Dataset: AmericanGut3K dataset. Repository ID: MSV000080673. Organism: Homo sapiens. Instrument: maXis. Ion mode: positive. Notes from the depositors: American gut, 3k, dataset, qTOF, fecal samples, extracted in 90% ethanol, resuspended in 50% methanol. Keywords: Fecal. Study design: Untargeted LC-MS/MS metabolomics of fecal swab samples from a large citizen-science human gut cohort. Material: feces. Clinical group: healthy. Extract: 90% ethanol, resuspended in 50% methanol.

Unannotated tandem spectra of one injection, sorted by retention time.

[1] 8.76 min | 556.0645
# peak_mz  Intensity
81.0304  228
87.0427  141
99.0798  123
117.0906  999
124.0882  334
175.1318  538
186.1245  428
215.1425  270
233.1733  215
291.2194  180

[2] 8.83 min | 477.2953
# peak_mz  Intensity
98.9839  999
100.9875  29
116.9955  77
253.0468  29
267.1726  122
268.1820  19
365.1705  23
421.2191  20
435.3606  109
436.3643  33

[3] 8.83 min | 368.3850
# peak_mz  Intensity
87.0450  78
153.1538  94
175.1490  72
183.1819  75
242.2452  69
243.1841  69
256.2706  72
267.0051  85
349.2355  148
368.3888  999

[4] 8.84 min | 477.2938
# peak_mz  Intensity
98.9842  999
116.9947  95
251.0458  13
253.0502  11
267.1722  125
268.1777  45
363.1649  13
435.3599  174
436.3666  24
437.3534  13

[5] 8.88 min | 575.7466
# peak_mz  Intensity
81.0307  208
99.0789  144
117.0902  999
135.1041  164
146.1114  201
175.1335  484
186.1251  347
215.1404  157
233.1736  429
244.1639  343

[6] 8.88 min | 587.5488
# peak_mz  Intensity
87.0435  148
117.0922  345
173.1534  125
175.1304  156
282.2805  101
558.0156  191
585.4125  182
585.4689  171
586.0400  304
587.5432  999

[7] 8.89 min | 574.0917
# peak_mz  Intensity
81.0300  170
87.0440  246
99.0817  141
117.0909  999
175.1340  466
186.1263  141
215.1471  185
273.1828  167
291.2215  149
571.4703  135

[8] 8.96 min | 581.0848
# peak_mz  Intensity
81.0281  145
117.0910  999
157.1182  150
175.1322  139
233.1721  150
273.1891  206
280.2668  131
282.2858  217
299.3088  189
579.2537  184

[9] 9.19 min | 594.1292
# peak_mz  Intensity
81.0310  392
117.0916  999
173.1158  155
175.1336  638
186.1236  716
215.1447  252
233.1756  551
244.1623  182
273.1906  188
310.3124  328

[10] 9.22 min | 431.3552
# peak_mz  Intensity
81.0737  21
98.9844  999
116.9935  81
123.1169  46
165.0914  45
167.0708  151
221.1141  29
416.3429  21
429.3217  50
429.3702  95

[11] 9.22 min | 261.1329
# peak_mz  Intensity
100.0764  55
198.8811  59
205.1214  108
261.1307  999

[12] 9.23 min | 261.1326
# peak_mz  Intensity
123.0904  55
242.2035  98
244.1704  55
261.1308  999

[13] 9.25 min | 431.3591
# peak_mz  Intensity
98.9839  999
116.9936  47
151.0746  31
165.0909  31
167.0714  111
207.1008  41
413.3411  32
429.2768  55
429.3724  73
431.3569  116

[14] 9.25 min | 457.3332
# peak_mz  Intensity
100.9886  780
119.0817  585
138.1253  536
142.0990  585
159.1142  780
204.0983  634
235.2012  707
331.2112  682
411.2767  999
415.2290  755

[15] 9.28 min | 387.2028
# peak_mz  Intensity
77.0000  66
95.0817  82
223.0594  64
225.0396  64
339.3476  71
355.0726  61
385.2155  75
385.2535  165
385.3434  75
387.1982  999

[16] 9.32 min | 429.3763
# peak_mz  Intensity
133.0493  123
151.0775  256
163.1134  116
165.0575  245
165.0935  372
179.0781  126
205.1245  130
263.1635  119
427.2580  170
427.3033  999

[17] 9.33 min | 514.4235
# peak_mz  Intensity
84.0433  396
98.9853  366
196.1394  102
267.1756  124
417.9400  100
493.4822  132
511.4146  108
512.4118  97
512.4916  137
514.4307  999

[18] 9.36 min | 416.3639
# peak_mz  Intensity
119.0873  103
135.0791  55
150.0718  107
151.0752  756
164.0850  87
173.0943  63
178.0961  95
191.1057  127
414.2990  55
416.3684  999

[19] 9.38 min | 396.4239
# peak_mz  Intensity
121.1057  41
140.0678  56
149.0977  43
178.1303  51
183.1815  71
227.2003  71
241.2718  53
284.2900  100
377.3175  56
396.4214  999

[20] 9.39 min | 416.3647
# peak_mz  Intensity
119.0865  22
123.0797  27
150.0672  132
151.0759  591
152.0806  115
164.0855  33
177.0919  71
191.1071  156
205.1245  29
416.3658  999

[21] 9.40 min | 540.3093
# peak_mz  Intensity
87.0421  114
121.0608  103
256.2616  142
281.2896  174
282.2811  999
283.2795  392
299.3008  226
300.3000  133
537.5401  503
538.5509  215

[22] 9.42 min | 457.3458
# peak_mz  Intensity
115.0729  68
119.0833  74
135.1206  74
172.1179  105
187.0394  131
289.1482  66
382.1560  68
391.3186  89
455.1894  95
457.3424  999

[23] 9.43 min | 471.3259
# peak_mz  Intensity
117.0891  93
133.0827  90
141.1349  93
171.1209  100
251.0499  88
287.1964  113
301.1392  105
468.5496  205
469.2803  100
471.3277  999

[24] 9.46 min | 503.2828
# peak_mz  Intensity
115.0762  134
117.0882  65
217.1884  75
282.2793  87
457.2639  112
500.3660  65
501.1780  94
501.3062  171
501.3776  77
503.2831  999

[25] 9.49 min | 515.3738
# peak_mz  Intensity
98.9698  242
98.9849  999
144.0751  362
176.9615  209
228.9929  266
419.2910  242
435.3631  266
494.4893  604
495.5010  282
512.5088  435

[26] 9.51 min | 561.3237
# peak_mz  Intensity
117.0921  283
124.0880  794
282.2774  264
310.3139  454
515.3263  134
547.3319  144
559.3837  999
559.4716  98
559.5390  130
561.3276  838

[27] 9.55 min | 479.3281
# peak_mz  Intensity
98.9843  999
116.9945  52
220.8294  30
255.1435  30
267.1778  120
435.3601  149
436.3537  63
466.3045  32
477.3198  36
479.3214  280

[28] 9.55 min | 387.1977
# peak_mz  Intensity
149.0627  57
199.1024  55
215.0087  70
254.9573  77
256.1938  92
299.1529  57
341.1924  215
385.2553  287
385.3484  66
387.1993  999

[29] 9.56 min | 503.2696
# peak_mz  Intensity
175.1310  393
212.1967  309
255.1538  393
277.1100  345
339.1352  285
353.2375  393
409.1259  416
457.2663  999
459.2850  393
501.3405  452

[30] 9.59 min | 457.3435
# peak_mz  Intensity
80.0466  68
117.9501  119
119.0834  85
172.1408  92
271.1379  68
289.1363  78
291.2219  112
419.0042  89
455.3151  82
457.3381  999

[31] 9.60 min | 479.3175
# peak_mz  Intensity
98.9840  999
115.1151  43
116.9947  40
169.0845  43
267.1748  71
268.1820  75
435.3613  114
436.3752  40
436.8205  45
479.3209  551

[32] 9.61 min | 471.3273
# peak_mz  Intensity
95.0829  77
118.9927  69
135.1230  74
250.2546  64
468.2685  45
468.3428  52
469.1746  64
469.3481  47
469.5515  84
471.3322  999

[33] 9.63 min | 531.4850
# peak_mz  Intensity
101.0714  106
109.0992  115
119.0824  82
156.9874  100
188.1063  82
220.8336  100
367.0948  76
502.5277  109
517.4631  85
531.4823  999

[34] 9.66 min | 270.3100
# peak_mz  Intensity
85.1028  224
97.1002  76
270.3132  999

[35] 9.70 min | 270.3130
# peak_mz  Intensity
85.0998  61
149.0740  108
208.0046  67
210.2239  53
211.1342  79
241.1765  58
270.3163  999

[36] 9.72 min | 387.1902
# peak_mz  Intensity
95.0820  37
97.0683  35
148.9779  48
162.9976  52
339.2180  32
339.3500  44
341.1894  171
385.2531  218
385.3441  68
387.1948  999

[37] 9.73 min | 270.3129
# peak_mz  Intensity
118.9980  55
183.9202  63
227.2601  58
270.3155  999

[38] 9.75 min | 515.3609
# peak_mz  Intensity
81.0701  96
98.9825  170
116.9924  77
176.9611  107
256.2655  131
267.1632  107
435.3558  89
469.3505  121
513.3333  84
515.3589  999

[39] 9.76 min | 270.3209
# peak_mz  Intensity
163.1504  999

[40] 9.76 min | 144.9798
# peak_mz  Intensity
121.8365  40
121.9665  999
124.0113  37
131.9640  71

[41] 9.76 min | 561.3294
# peak_mz  Intensity
124.0904  119
133.1023  66
282.2777  72
310.3103  240
327.3353  65
515.3268  94
558.0223  65
559.3839  999
559.5154  199
561.3244  842

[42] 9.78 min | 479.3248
# peak_mz  Intensity
85.0998  66
87.0424  68
98.9830  970
124.9361  61
239.1371  68
267.1711  93
349.1799  52
435.3621  301
477.2239  70
479.3252  999

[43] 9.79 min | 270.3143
# peak_mz  Intensity
111.1152  79
128.1416  79
170.0864  67
179.1775  67
226.2595  76
252.1956  56
270.3180  999

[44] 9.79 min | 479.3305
# peak_mz  Intensity
83.0827  73
98.9847  999
116.9956  83
124.9357  83
242.2875  70
267.1767  190
311.1334  96
419.2394  92
431.3497  73
479.3283  879

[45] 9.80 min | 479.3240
# peak_mz  Intensity
97.1061  79
98.9852  683
116.9980  68
311.1394  73
435.3645  131
436.3573  88
441.0424  82
476.4140  111
477.4325  71
479.3236  999

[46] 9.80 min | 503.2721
# peak_mz  Intensity
193.0466  288
226.1131  319
308.9906  350
310.1844  288
341.9733  278
437.1908  309
442.2343  330
445.2466  381
457.2715  670
501.3383  999

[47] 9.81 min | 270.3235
# peak_mz  Intensity
85.1015  999
148.0831  454
152.0043  400
200.0989  454
214.1773  381
225.1037  345
227.0697  400
227.2440  436

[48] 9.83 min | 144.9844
# peak_mz  Intensity
117.9829  40
121.9211  24
121.9662  999
123.9669  29
131.9614  173
144.9807  269

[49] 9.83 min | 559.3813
# peak_mz  Intensity
87.0434  194
109.0985  76
225.1904  83
469.3120  160
497.2335  79
515.3123  297
556.3646  125
556.4343  98
557.3793  118
559.3810  999

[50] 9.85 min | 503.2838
# peak_mz  Intensity
273.0288  50
336.9045  35
399.2452  71
433.2427  42
457.2747  157
458.2863  75
500.2355  37
500.4650  42
501.3342  64
503.2813  999

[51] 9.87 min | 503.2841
# peak_mz  Intensity
165.1009  41
294.9907  59
311.2959  47
399.2283  46
400.2401  73
430.2712  53
457.2673  61
501.3009  56
501.3499  165
503.2822  999

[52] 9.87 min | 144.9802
# peak_mz  Intensity
84.0424  68
121.9652  999
123.9581  32
131.9614  213
144.9802  263

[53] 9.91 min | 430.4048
# peak_mz  Intensity
120.0872  90
149.0938  103
187.1493  107
192.1802  90
207.1859  113
290.2607  127
336.3679  93
375.2089  87
428.3149  140
430.4105  999

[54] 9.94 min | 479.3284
# peak_mz  Intensity
98.9836  464
117.0003  121
124.9379  82
167.0491  64
227.2098  84
267.1500  67
268.1792  82
310.2955  62
311.1313  119
479.3257  999

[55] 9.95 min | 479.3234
# peak_mz  Intensity
98.9841  301
116.9938  80
124.9386  67
161.1319  46
226.9471  69
241.2293  62
298.3466  55
435.3574  90
477.2703  58
479.3224  999

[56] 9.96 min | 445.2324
# peak_mz  Intensity
139.0784  56
163.1143  40
179.0636  44
292.0114  53
353.2415  39
399.2322  135
442.3599  42
443.1286  61
443.3051  173
445.2383  999

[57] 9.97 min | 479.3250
# peak_mz  Intensity
98.9819  328
116.9939  55
124.9364  151
135.1123  63
140.0682  55
311.1390  66
435.3605  64
477.2101  63
477.3070  85
479.3213  999

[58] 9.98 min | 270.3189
# peak_mz  Intensity
85.0987  73
127.1431  89
198.1253  70
213.0770  78
227.2597  100
270.3149  999

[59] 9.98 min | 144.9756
# peak_mz  Intensity
80.9409  27
121.8623  20
121.9665  999
123.9660  22
131.9619  162

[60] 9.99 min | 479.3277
# peak_mz  Intensity
98.9836  276
101.0434  63
124.9378  96
158.0643  45
161.1344  56
241.2392  68
267.1589  51
338.2628  52
477.4610  75
479.3232  999

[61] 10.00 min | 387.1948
# peak_mz  Intensity
80.9470  397
89.0604  318
220.2135  272
271.1393  284
320.8953  216
341.1377  261
342.2020  420
385.2122  408
385.2656  999
385.2964  692

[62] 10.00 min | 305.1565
# peak_mz  Intensity
80.0493  64
165.0441  60
245.1161  49
303.1041  64
303.1329  89
305.1582  999

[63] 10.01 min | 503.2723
# peak_mz  Intensity
85.0310  192
117.9587  231
206.1975  161
255.1476  200
339.1527  231
396.8491  254
437.2133  246
457.2749  999
459.4319  261
501.3351  645

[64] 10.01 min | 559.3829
# peak_mz  Intensity
124.0890  75
316.1569  89
479.3242  121
515.3207  176
527.3203  84
555.4883  109
556.4398  92
556.4747  128
557.4314  94
559.3821  999

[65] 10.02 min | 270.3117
# peak_mz  Intensity
85.1005  999
135.0055  303
268.2630  278

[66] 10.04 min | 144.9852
# peak_mz  Intensity
121.9667  999
123.9647  48
131.9617  141
144.9830  202

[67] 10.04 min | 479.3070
# peak_mz  Intensity
98.9851  999
163.0014  456
230.0253  414
242.2872  485
324.1408  314
395.1603  285
436.3875  385
477.2540  414
477.2867  314
477.4035  428

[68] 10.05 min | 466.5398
# peak_mz  Intensity
89.0606  65
98.9857  163
135.0016  58
140.1064  98
226.9622  53
359.2111  58
394.2587  62
447.1427  55
463.2632  84
466.5344  999

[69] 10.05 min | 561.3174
# peak_mz  Intensity
124.0380  99
124.0870  74
282.2765  216
310.3145  71
515.3254  117
557.1938  76
558.5126  94
559.3784  999
559.4657  90
559.5175  311

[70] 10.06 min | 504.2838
# peak_mz  Intensity
97.1031  228
353.2296  191
399.2438  203
438.1836  197
457.2822  789
458.2707  216
497.8481  265
501.3156  518
501.3657  395
504.2878  999

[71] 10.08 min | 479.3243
# peak_mz  Intensity
87.0426  52
98.9845  163
116.9954  93
165.0930  104
227.2010  48
268.1736  46
311.1329  80
435.3675  130
477.2719  70
479.3221  999

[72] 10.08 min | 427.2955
# peak_mz  Intensity
90.9771  150
165.1000  107
188.9088  71
208.9796  71
215.1479  51
291.1761  79
424.2498  59
425.2686  56
425.2860  73
427.2940  999

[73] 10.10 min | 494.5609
# peak_mz  Intensity
85.1009  89
175.1485  89
192.1824  57
203.1317  59
247.8118  51
265.8194  65
274.2792  70
297.8028  70
419.2130  55
494.5613  999

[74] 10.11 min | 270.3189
# peak_mz  Intensity
95.0987  112
227.1454  39
250.9442  61
252.2319  46
270.3152  999

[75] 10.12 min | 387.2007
# peak_mz  Intensity
81.0666  53
124.1181  45
161.1308  46
341.1241  52
341.1933  118
342.1948  71
345.0617  62
369.3237  46
385.2473  189
387.2034  999

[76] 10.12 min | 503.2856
# peak_mz  Intensity
121.0236  41
333.1019  38
353.2369  46
361.1084  41
361.2598  38
399.2470  52
457.2679  141
499.5573  43
501.3615  140
503.2861  999

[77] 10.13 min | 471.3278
# peak_mz  Intensity
84.0819  53
158.1068  40
165.1643  50
245.0783  40
336.8032  42
364.2474  40
409.2373  45
468.4073  53
469.3922  47
471.3281  999

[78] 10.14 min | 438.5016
# peak_mz  Intensity
98.9828  715
99.9910  81
100.9888  102
116.9934  119
149.1311  96
155.0135  75
159.0382  73
227.0152  73
236.9671  99
438.5064  999

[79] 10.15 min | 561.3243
# peak_mz  Intensity
115.1096  46
281.2899  47
352.0118  46
399.2311  91
515.3145  65
547.4294  51
549.5466  42
559.3833  836
559.5190  307
561.3284  999

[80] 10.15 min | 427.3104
# peak_mz  Intensity
83.0460  61
90.9740  70
91.0436  79
249.1834  94
255.2262  85
258.9962  76
366.1597  70
424.4913  55
425.3282  76
427.3050  999

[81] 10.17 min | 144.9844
# peak_mz  Intensity
121.9657  999
122.9683  43
123.9875  23
131.9605  202
144.9840  178

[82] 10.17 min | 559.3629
# peak_mz  Intensity
87.0466  337
124.0859  554
173.1322  409
175.0341  421
362.9316  397
393.2092  349
446.2380  409
457.2838  638
557.3577  999
557.4248  361

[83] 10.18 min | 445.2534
# peak_mz  Intensity
145.0710  181
203.1312  174
273.1711  217
342.2004  159
367.2647  217
399.2447  369
401.2413  174
412.1112  203
443.2963  999
443.3363  702

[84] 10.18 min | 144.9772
# peak_mz  Intensity
98.9490  23
121.9658  999
123.9662  83
131.9607  158
132.9060  20

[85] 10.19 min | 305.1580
# peak_mz  Intensity
148.9372  41
303.1429  131
303.1776  36
305.1572  999

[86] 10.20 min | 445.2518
# peak_mz  Intensity
132.9889  271
175.1080  261
249.1826  308
354.2240  243
379.7081  355
399.2180  392
399.2463  458
442.4246  402
443.2927  999
443.3412  859

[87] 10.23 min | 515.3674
# peak_mz  Intensity
98.9858  536
307.1086  561
313.1790  536
344.9933  682
436.0334  731
436.2652  536
472.0024  853
479.1251  877
512.5115  634
513.3840  999

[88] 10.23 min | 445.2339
# peak_mz  Intensity
162.9992  215
226.1256  276
230.0024  241
387.2227  181
391.3090  181
399.2243  224
399.2559  370
443.1887  172
443.2970  818
443.3347  999

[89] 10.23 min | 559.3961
# peak_mz  Intensity
87.0464  999
98.9836  619
117.0907  619
357.1917  519
437.2163  619
491.5711  539
515.3259  559
556.0095  679
557.1163  679
557.3683  779

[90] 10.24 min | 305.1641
# peak_mz  Intensity
97.1016  531
130.9995  531
236.9923  404
237.0281  680
271.1126  553
303.1078  935
303.1376  999

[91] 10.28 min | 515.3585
# peak_mz  Intensity
124.1127  57
162.0901  70
164.1510  55
386.3919  53
446.9893  53
469.3062  100
479.1924  62
512.3946  127
513.5016  78
515.3519  999

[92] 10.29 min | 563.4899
# peak_mz  Intensity
90.9769  98
282.2832  120
283.2773  159
310.3076  173
457.2878  96
515.3270  236
560.3859  183
560.5187  244
561.3264  999
561.3940  268

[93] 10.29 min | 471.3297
# peak_mz  Intensity
83.0734  46
88.0460  52
201.0433  44
216.9186  55
257.2544  48
419.2931  48
430.9962  63
468.5294  75
469.4330  55
471.3261  999

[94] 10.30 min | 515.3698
# peak_mz  Intensity
256.2605  428
295.1876  508
311.3017  476
325.0838  444
411.2726  476
470.3191  999
497.9533  555
503.5078  714
513.3791  761
513.5041  444

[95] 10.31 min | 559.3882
# peak_mz  Intensity
226.9569  69
253.0695  51
261.1323  63
474.5307  65
535.8257  51
540.2163  53
556.3490  93
557.3656  55
557.4905  55
559.3856  999

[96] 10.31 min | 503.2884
# peak_mz  Intensity
81.0691  198
87.0431  198
207.1337  165
351.8334  225
437.1857  159
457.2742  476
458.2711  403
487.2672  225
501.3303  179
501.3715  999

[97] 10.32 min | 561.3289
# peak_mz  Intensity
153.0582  57
263.2357  47
299.0048  61
515.3170  231
516.3253  61
559.2570  54
559.3853  750
559.5139  439
559.8103  64
561.3217  999

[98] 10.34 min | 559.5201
# peak_mz  Intensity
203.1313  195
299.1428  103
457.2806  214
473.2737  147
515.0522  118
515.3155  177
518.3316  122
557.3054  162
557.4247  114
559.5270  999

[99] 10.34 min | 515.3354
# peak_mz  Intensity
97.0992  509
134.0888  490
345.9454  563
399.8151  727
411.2824  527
455.3830  618
476.3832  709
496.5959  563
512.4479  872
513.4194  999

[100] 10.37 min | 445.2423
# peak_mz  Intensity
95.0842  46
150.1283  67
161.0786  57
236.0701  59
255.1244  59
311.2916  72
399.2397  46
418.2546  46
443.3067  286
445.2408  999
